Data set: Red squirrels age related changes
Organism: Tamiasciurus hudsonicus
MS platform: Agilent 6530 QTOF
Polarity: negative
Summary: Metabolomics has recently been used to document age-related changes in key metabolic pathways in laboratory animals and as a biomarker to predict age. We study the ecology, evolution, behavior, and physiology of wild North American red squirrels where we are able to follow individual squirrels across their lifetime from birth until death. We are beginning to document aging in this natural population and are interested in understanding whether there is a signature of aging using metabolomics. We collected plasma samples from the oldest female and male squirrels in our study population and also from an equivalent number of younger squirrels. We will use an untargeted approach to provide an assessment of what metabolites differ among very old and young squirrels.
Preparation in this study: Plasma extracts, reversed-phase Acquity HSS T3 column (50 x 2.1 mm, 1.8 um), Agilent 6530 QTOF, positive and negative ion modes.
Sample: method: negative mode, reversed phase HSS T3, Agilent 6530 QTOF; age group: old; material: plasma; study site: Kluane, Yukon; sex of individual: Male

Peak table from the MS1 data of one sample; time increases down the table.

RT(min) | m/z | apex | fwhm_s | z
11.09 | 431.176 | 2.2e3 | 7 | 1
11.10 | 231.123 | 7.6e3 | 5 | 1
11.10 | 247.154 | 1.7e3 | 6 | -
11.12 | 233.066 | 1.8e3 | 39 | -
11.13 | 245.139 | 9.5e3 | 5 | 1
11.13 | 527.249 | 8.0e3 | 5 | 1
11.13 | 262.073 | 1.9e3 | 17 | -
11.13 | 357.112 | 1.7e3 | 5 | -
11.14 | 485.167 | 4.8e3 | 5 | 1
11.22 | 271.118 | 2.4e3 | 6 | -
11.22 | 427.160 | 2.3e3 | 4 | 1
11.27 | 715.809 | 2.5e3 | 5 | 2
11.28 | 171.102 | 1.1e4 | 7 | 1
11.28 | 263.095 | 3.0e3 | 12 | -
11.28 | 383.207 | 1.7e3 | 5 | -
11.31 | 401.166 | 2.7e3 | 12 | -
11.34 | 423.203 | 8.4e3 | 5 | 1
11.34 | 327.109 | 2.0e3 | 5 | -
11.34 | 541.230 | 3.6e3 | 5 | 1
11.34 | 676.278 | 1.9e3 | 5 | 1
11.35 | 665.285 | 1.0e4 | 5 | 2
11.36 | 359.171 | 1.1e4 | 5 | 1
11.39 | 331.085 | 2.9e3 | 9 | -
11.40 | 249.080 | 6.0e3 | 18 | -
11.40 | 417.203 | 2.2e3 | 5 | 1
11.46 | 339.110 | 2.0e3 | 7 | -
11.48 | 441.084 | 2.5e3 | 9 | 1
11.48 | 207.052 | 2.2e3 | 24 | -
11.48 | 287.150 | 1.9e3 | 6 | -
11.50 | 597.252 | 2.4e3 | 4 | 1
11.51 | 497.239 | 2.3e3 | 5 | 1
11.52 | 190.928 | 1.7e3 | 52 | -
11.53 | 523.219 | 9.9e3 | 5 | 1
11.54 | 215.129 | 1.7e3 | 4 | -
11.55 | 485.167 | 4.9e3 | 5 | 1
11.55 | 541.229 | 4.6e3 | 6 | 1
11.57 | 173.118 | 1.2e4 | 5 | 1
11.57 | 177.055 | 2.4e3 | 6 | -
11.57 | 271.145 | 1.7e3 | 6 | -
11.57 | 265.106 | 1.7e3 | 4 | -
11.58 | 359.173 | 2.6e3 | 4 | -
11.59 | 199.097 | 1.1e4 | 5 | 1
11.59 | 193.086 | 5.7e3 | 5 | 1
11.60 | 445.191 | 4.2e3 | 12 | -
11.60 | 207.060 | 2.2e3 | 12 | -
11.62 | 201.113 | 5.6e3 | 9 | -
11.64 | 621.217 | 8.5e3 | 5 | 1
11.64 | 593.226 | 7.4e3 | 7 | 1
11.64 | 591.212 | 3.8e3 | 8 | 1
11.64 | 162.839 | 6.9e3 | 16 | -
11.64 | 229.144 | 1.7e3 | 5 | -
11.65 | 611.189 | 3.3e3 | 5 | 1
11.66 | 160.842 | 8.1e3 | 29 | -
11.66 | 255.823 | 3.9e3 | 6 | -
11.66 | 164.836 | 2.3e3 | 16 | -
11.66 | 407.207 | 2.2e3 | 4 | 1
11.67 | 257.819 | 3.5e3 | 129 | -
11.68 | 840.297 | 5.6e3 | 6 | 2
11.69 | 413.145 | 2.3e3 | 10 | -
11.70 | 334.133 | 2.7e3 | 5 | -
11.72 | 243.123 | 9.6e3 | 5 | 1
11.73 | 203.128 | 4.8e3 | 6 | 1
11.74 | 359.171 | 6.3e3 | 6 | -
11.74 | 577.227 | 4.3e3 | 5 | 1
11.76 | 265.851 | 1.8e3 | 21 | -
11.77 | 132.868 | 2.0e3 | 549 | -
11.78 | 803.337 | 3.8e3 | 5 | 1
11.78 | 185.118 | 3.0e3 | 5 | 1
11.79 | 507.224 | 3.4e3 | 5 | 1
11.79 | 405.210 | 2.0e3 | 9 | 1
11.79 | 259.061 | 9.0e3 | 5 | 1
11.82 | 207.053 | 2.2e3 | 13 | -
11.83 | 341.124 | 2.9e3 | 20 | 1
11.86 | 199.097 | 4.0e3 | 7 | 1
11.86 | 175.022 | 2.0e3 | 38 | -
11.89 | 401.146 | 9.4e3 | 5 | 1
11.89 | 499.254 | 2.2e3 | 5 | 1
11.92 | 227.090 | 3.0e3 | 5 | -
11.94 | 229.108 | 5.6e3 | 5 | 1
11.98 | 259.061 | 6.7e3 | 5 | 1
11.99 | 545.260 | 7.5e3 | 5 | 1
11.99 | 245.138 | 5.1e3 | 6 | -
11.99 | 615.208 | 2.0e3 | 7 | 1
11.99 | 273.171 | 6.7e3 | 5 | 1
11.99 | 423.203 | 2.1e3 | 5 | 1
11.99 | 296.110 | 2.1e3 | 9 | 2
12.00 | 701.265 | 1.8e3 | 6 | 1
12.00 | 164.927 | 1.7e3 | 101 | -
12.02 | 279.067 | 6.1e3 | 9 | -
12.02 | 413.170 | 2.0e3 | 5 | -
12.03 | 243.123 | 8.8e3 | 10 | 1
12.03 | 341.132 | 1.7e3 | 4 | -
12.06 | 359.169 | 7.9e3 | 6 | -
12.06 | 373.152 | 4.5e3 | 4 | 1
12.06 | 199.097 | 4.2e3 | 5 | -
12.07 | 389.127 | 1.8e3 | 5 | 1
12.09 | 405.177 | 4.9e3 | 5 | 1
12.09 | 190.928 | 1.9e3 | 96 | -
12.10 | 347.151 | 3.9e3 | 5 | 1
12.12 | 499.256 | 2.7e3 | 7 | 1
